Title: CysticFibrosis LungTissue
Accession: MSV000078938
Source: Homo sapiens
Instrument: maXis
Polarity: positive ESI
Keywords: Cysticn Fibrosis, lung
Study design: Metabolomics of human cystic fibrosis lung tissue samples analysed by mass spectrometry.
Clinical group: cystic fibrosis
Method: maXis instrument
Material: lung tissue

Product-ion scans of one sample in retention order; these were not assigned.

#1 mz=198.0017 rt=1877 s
VS (above 60% of base peak): 138.961	156.973 | S (25-60%): 174.981 | M (5-25%): 106.990	114.962	116.931	116.978	120.953	122.943	125.936	133.995	134.937	139.968	139.992	140.966	143.949	157.957	157.974	158.006	158.970	163.967	166.952	170.966	172.971	173.922	173.969	175.976	176.037	176.978	179.995	181.994	184.971	188.972	191.945	192.979	194.906

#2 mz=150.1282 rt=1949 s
VS (above 60% of base peak): 135.104	150.127 | M (5-25%): 116.935	120.080	130.010	134.096	136.109 | W (below 5%): 47.033	93.071	105.056	106.071	107.069	110.004	119.045	121.082	122.092	137.980	142.988	148.113

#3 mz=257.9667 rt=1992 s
VS (above 60% of base peak): 234.953 | S (25-60%): 198.929	216.935	252.955 | M (5-25%): 134.946	140.915	154.074	158.925	160.926	164.927	167.902	176.934	180.912	186.922	190.951	194.905	199.042	199.906	200.924	208.914	212.917	215.889	217.933	218.930	219.895	223.925	224.931	230.935	231.879	232.923	235.943	236.957	242.901	248.935	250.933	253.937

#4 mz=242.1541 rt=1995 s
VS (above 60% of base peak): 242.154 | S (25-60%): 184.076	185.081	230.930 | M (5-25%): 88.989	128.941	159.067	160.076	168.082	172.082	172.924	176.896	183.060	185.114	185.902	189.123	189.936	193.941	194.911	194.946	194.968	198.097	200.958	203.944	212.923	221.922	227.953	231.010	232.919	239.930

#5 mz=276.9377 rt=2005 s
VS (above 60% of base peak): 234.953 | S (25-60%): 198.933	216.942	236.946	252.961	257.970 | M (5-25%): 55.081	170.963	180.950	194.903	198.957	199.931	200.922	210.940	212.920	213.929	214.930	217.936	218.934	219.926	223.929	224.893	225.941	226.923	230.935	232.925	233.916	235.955	240.933	242.928	248.931	252.906	254.953	258.936	271.260	276.938

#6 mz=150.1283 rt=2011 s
VS (above 60% of base peak): 135.104	150.128 | S (25-60%): 134.098 | M (5-25%): 116.932	120.079	134.943 | W (below 5%): 89.952	97.955	104.020	107.076	110.011	110.975	118.069	119.093	132.085	133.979	136.105	142.980	148.112

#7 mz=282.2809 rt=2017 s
VS (above 60% of base peak): 251.908	260.912	264.274	269.915 | S (25-60%): 95.087	96.084	109.103	121.104	175.944	179.908	193.945	194.910	195.941	202.926	212.919	215.880	216.941	219.915	224.890	224.929	230.944	233.895	234.891	239.931	242.909	242.946	252.270	252.926	258.933	266.272	270.915	279.896 | M (5-25%): 184.946	194.936	211.196	214.951

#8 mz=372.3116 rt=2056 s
VS (above 60% of base peak): 372.313 | M (5-25%): 198.960	272.880	290.903	291.901	297.876	303.949	312.265	313.239	324.865	328.389	330.215	336.879	339.401	350.210	350.869	354.887	355.873	357.195	360.876 | W (below 5%): 144.109	327.889

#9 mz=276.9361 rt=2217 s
VS (above 60% of base peak): 234.950 | S (25-60%): 198.929	216.943	252.963 | M (5-25%): 116.925	118.946	134.944	180.925	194.898	199.924	199.969	202.951	204.923	212.924	217.943	218.946	228.140	228.909	230.929	231.925	233.916	235.949	236.951	248.939	251.919	252.927	253.936	253.965	254.912	255.977	257.961	258.954	259.984	260.911	269.927

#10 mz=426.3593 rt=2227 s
VS (above 60% of base peak): 426.355 | M (5-25%): 144.100	260.926 | W (below 5%): 135.114	168.059	177.158	237.905	262.908	264.269	269.910	283.195	303.940	306.803	314.881	316.242	318.893	322.913	327.884	328.883	330.878	336.872	338.857	343.185	345.864	357.853	360.847	360.880	367.856	368.291	375.198	375.259	384.014	389.860	395.858	404.340	409.852

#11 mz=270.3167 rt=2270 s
VS (above 60% of base peak): 270.315 | M (5-25%): 228.928	230.932	232.928	251.927 | W (below 5%): 156.963	166.901	192.976	194.902	212.921	218.096	239.939	242.920	249.896	252.885	262.941	266.918	268.075

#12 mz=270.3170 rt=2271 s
VS (above 60% of base peak): 270.316 | M (5-25%): 140.909	154.944	159.071	172.071	200.993	203.915	211.028	215.891	221.930	239.945	245.941	248.945	249.904	256.919	258.905	260.925 | W (below 5%): 136.930	235.900

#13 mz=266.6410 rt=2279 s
VS (above 60% of base peak): 184.072	185.085	221.918	239.936 | S (25-60%): 155.883	159.065	172.079	180.961	180.987	186.090	211.084	214.105	221.857	230.938	236.961	240.093	264.943

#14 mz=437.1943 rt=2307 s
VS (above 60% of base peak): 437.193 | M (5-25%): 300.897	314.850	342.822	360.871	369.877	371.269	378.872	396.879	399.866 | W (below 5%): 136.929	162.950	163.017	170.964	260.914	264.271	282.867	303.120	323.965	329.161	339.380	350.888	354.883	359.869	371.219	375.825	380.853	390.333	394.831	397.884	402.166	404.034	408.081	413.743	415.500	427.155

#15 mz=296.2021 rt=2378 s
VS (above 60% of base peak): 184.076	185.083 | S (25-60%): 296.201 | M (5-25%): 168.081	186.087 | W (below 5%): 132.909	134.943	140.915	142.900	158.930	159.067	160.064	169.083	170.058	172.079	176.939	184.951	187.090	194.907	196.964	205.085	210.094	212.926	214.916	232.928	234.975	243.905	250.935	255.846	258.899	260.912	261.892	268.956	269.920	270.914	294.210

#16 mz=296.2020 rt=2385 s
VS (above 60% of base peak): 159.070	184.077	185.084	296.201 | S (25-60%): 160.073	168.081	172.077 | M (5-25%): 85.116	87.861	115.038	136.058	158.929	173.085	176.938	177.008	184.964	186.085	194.092	194.911	198.101	199.101	200.104	212.104	214.916	232.934	235.078	242.909	250.949	251.901	260.915	265.129	265.153	269.919	271.957	282.083	293.130

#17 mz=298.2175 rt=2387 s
VS (above 60% of base peak): 298.218 | S (25-60%): 159.069	172.077	184.076	185.084	296.201 | M (5-25%): 158.932	160.075	168.081	173.081	186.089	198.087	200.106	212.918	214.914	232.932	269.918 | W (below 5%): 124.985	130.072	140.914	143.002	156.892	158.062	194.910	212.108	216.894	222.942	230.887	230.926	247.118	249.899	255.916	258.947	259.904	265.135	268.138

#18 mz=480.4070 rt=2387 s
VS (above 60% of base peak): 480.407 | M (5-25%): 144.101	199.216	272.138	306.270	316.894	337.278	452.338	462.281	478.300 | W (below 5%): 119.084	136.932	292.905	338.256	338.290	340.285	413.749	437.998

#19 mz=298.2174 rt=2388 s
VS (above 60% of base peak): 298.215 | S (25-60%): 159.071 | M (5-25%): 139.057	140.918	158.060	160.071	168.080	172.077	173.081	184.076	185.083	186.086	186.915	192.903	200.109	212.915	230.933	232.931	247.115	250.945	251.937	258.928	260.910	267.915	276.922	293.124	296.199 | W (below 5%): 158.924

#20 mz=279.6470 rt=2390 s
VS (above 60% of base peak): 104.102	125.004	156.900	167.035	184.073	184.948	193.948	198.137	201.913	218.949	224.130	234.893	240.106	271.161 | S (25-60%): 112.987	180.946	222.182	230.932	260.916

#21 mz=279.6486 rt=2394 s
VS (above 60% of base peak): 184.074	210.966 | S (25-60%): 104.108	131.004	136.927	162.943	180.952	192.961	202.956	239.941	240.101 | M (5-25%): 112.993	138.930	139.026	149.064	149.153	183.890	198.974	216.983	228.915	241.102	258.905	270.913	272.151

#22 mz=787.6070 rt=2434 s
VS (above 60% of base peak): 184.074 | M (5-25%): 185.071	415.211	444.216	458.225	503.292	520.504	600.511	605.567	717.107	725.540	732.697	784.595	785.580	785.635

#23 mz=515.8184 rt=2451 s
VS (above 60% of base peak): 146.983 | S (25-60%): 313.271	459.248	460.245	515.817 | M (5-25%): 167.042	180.956	240.105	258.042	275.282	314.268	341.332	343.199	359.349	366.923	381.269	410.864	443.493	468.070	469.732	473.240	476.025	496.358	499.175

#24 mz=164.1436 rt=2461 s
VS (above 60% of base peak): 164.144 | S (25-60%): 134.097	135.103	149.119 | M (5-25%): 46.001	84.957	106.959	120.078	136.106	142.989	143.950	146.009	147.096	148.112	150.128	161.968 | W (below 5%): 125.979	146.094

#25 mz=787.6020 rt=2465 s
VS (above 60% of base peak): 184.073 | M (5-25%): 146.979	186.083	444.218	446.227	462.230	503.303	504.354	603.513	605.528	645.480	683.688	784.583	785.585	787.596 | W (below 5%): 124.997	185.079	247.244	286.027	463.223	542.482	578.521

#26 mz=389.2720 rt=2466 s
VS (above 60% of base peak): 371.265 | S (25-60%): 162.946	371.766	380.268 | M (5-25%): 102.927	136.928	154.940	166.064	172.960	180.960	192.941	198.964	240.042	252.173	264.268	264.885	269.921	270.137	275.833	313.217	318.938	322.385	329.888	342.773	357.354	359.293	359.857	362.263	362.767	364.906	368.863	371.445	372.264	380.761	381.259	387.294

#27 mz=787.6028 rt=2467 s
VS (above 60% of base peak): 184.074 | S (25-60%): 784.582 | M (5-25%): 185.074	444.202	601.514	603.519	604.509	742.662	783.575	785.582	785.689

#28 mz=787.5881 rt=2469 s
VS (above 60% of base peak): 184.076 | M (5-25%): 123.112	146.983	176.041	185.074	444.209	445.216	520.528	605.561	646.488	725.558	784.582	785.061	785.450	785.598 | W (below 5%): 652.441

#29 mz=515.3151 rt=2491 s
VS (above 60% of base peak): 459.247	515.315 | S (25-60%): 104.107 | M (5-25%): 105.101	110.107	146.984	180.961	184.076	266.805	278.926	283.892	313.271	314.271	371.843	394.068	403.135	415.219	434.810	452.811	460.247	477.711	478.281	486.258

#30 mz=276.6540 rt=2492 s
VS (above 60% of base peak): 104.108	184.076	234.948	240.102 | S (25-60%): 112.991	118.922	130.028	131.003	158.041	162.946	164.929	180.954	185.080	194.906	198.938	212.918	216.940	216.965	224.114	228.991	230.934	232.924	236.988	261.931	267.825	268.152	269.921 | M (5-25%): 149.036	158.155	162.044	196.936	203.150	215.874	234.927	237.896	243.916

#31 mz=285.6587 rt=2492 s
VS (above 60% of base peak): 184.074	277.154 | S (25-60%): 136.934	268.150	276.728 | M (5-25%): 104.108	112.990	130.999	158.172	162.947	166.063	167.043	180.960	185.073	198.963	206.873	210.963	222.015	224.108	228.980	240.922	244.028	245.914	247.006	251.900	252.909	259.247	260.911	261.907	267.746	268.205	269.923	277.196

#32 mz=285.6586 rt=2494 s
VS (above 60% of base peak): 184.074	277.153 | S (25-60%): 104.104	112.990	136.933	154.942	180.956	192.961	198.967	210.967	268.148	275.724	276.715	276.793 | M (5-25%): 131.007	139.036	149.015	162.947	186.069	194.915	228.977	251.915	254.983	258.041	267.786	269.917	271.911	274.030	276.848	279.725	282.112

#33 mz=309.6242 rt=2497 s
VS (above 60% of base peak): 184.070	268.147	277.154 | S (25-60%): 104.108	158.038	180.955	286.158 | M (5-25%): 112.988	122.017	139.026	162.945	192.959	210.974	224.111	238.117	259.141	260.927	267.764	276.708	276.786	291.991

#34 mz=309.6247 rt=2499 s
VS (above 60% of base peak): 277.154 | S (25-60%): 112.992	184.076	268.154	286.160 | M (5-25%): 110.107	118.920	131.006	132.028	136.932	139.028	158.040	162.948	167.046	180.955	210.963	214.923	224.101	228.984	240.093	240.893	267.771	271.096	276.737	295.197	299.908

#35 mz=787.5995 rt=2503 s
VS (above 60% of base peak): 184.072 | M (5-25%): 185.074	444.212	462.238	503.303	518.328	599.512	603.541	605.547	783.555	784.584	785.592

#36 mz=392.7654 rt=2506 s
VS (above 60% of base peak): 371.266 | S (25-60%): 371.768	380.274	380.775 | M (5-25%): 104.108	162.946	180.957	198.969	222.018	239.142	253.139	264.279	287.683	312.225	337.206	339.092	343.191	353.876	358.201	362.264	362.767	362.833	363.253	365.268	368.960	370.755	371.162	371.913	372.264	372.774	380.861	381.274	389.282	389.776 | W (below 5%): 313.204

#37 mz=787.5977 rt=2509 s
VS (above 60% of base peak): 184.073 | M (5-25%): 104.109	185.077	240.044	444.210	605.544	645.467	759.508	783.567	784.579	785.582	787.591 | W (below 5%): 445.224	462.230	652.451	682.438

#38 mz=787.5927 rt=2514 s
VS (above 60% of base peak): 184.076 | M (5-25%): 90.944	166.060	185.074	444.225	462.223	599.361	605.555	651.177	682.484	784.579	785.592	786.035 | W (below 5%): 184.118	694.724	783.569

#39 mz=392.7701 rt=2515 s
VS (above 60% of base peak): 371.266 | S (25-60%): 371.766	380.269 | M (5-25%): 136.934	162.949	180.957	184.075	188.057	216.982	236.234	240.025	240.043	245.141	252.145	253.140	258.917	264.267	312.193	317.888	345.045	359.145	367.661	370.266	371.361	371.398	372.271	372.398	372.737	372.764	373.261	376.007	376.412	380.776	381.273	381.764	389.278

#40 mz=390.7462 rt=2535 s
VS (above 60% of base peak): 371.265 | S (25-60%): 371.765	380.765 | M (5-25%): 162.950	180.956	216.969	222.009	253.139	258.038	264.273	312.222	323.897	332.404	343.069	361.280	362.246	362.761	365.196	365.257	368.884	370.071	370.748	371.171	371.339	372.271	372.755	380.269	380.820	381.274	382.281	388.258 | W (below 5%): 136.928	240.032	364.862	371.915	389.213
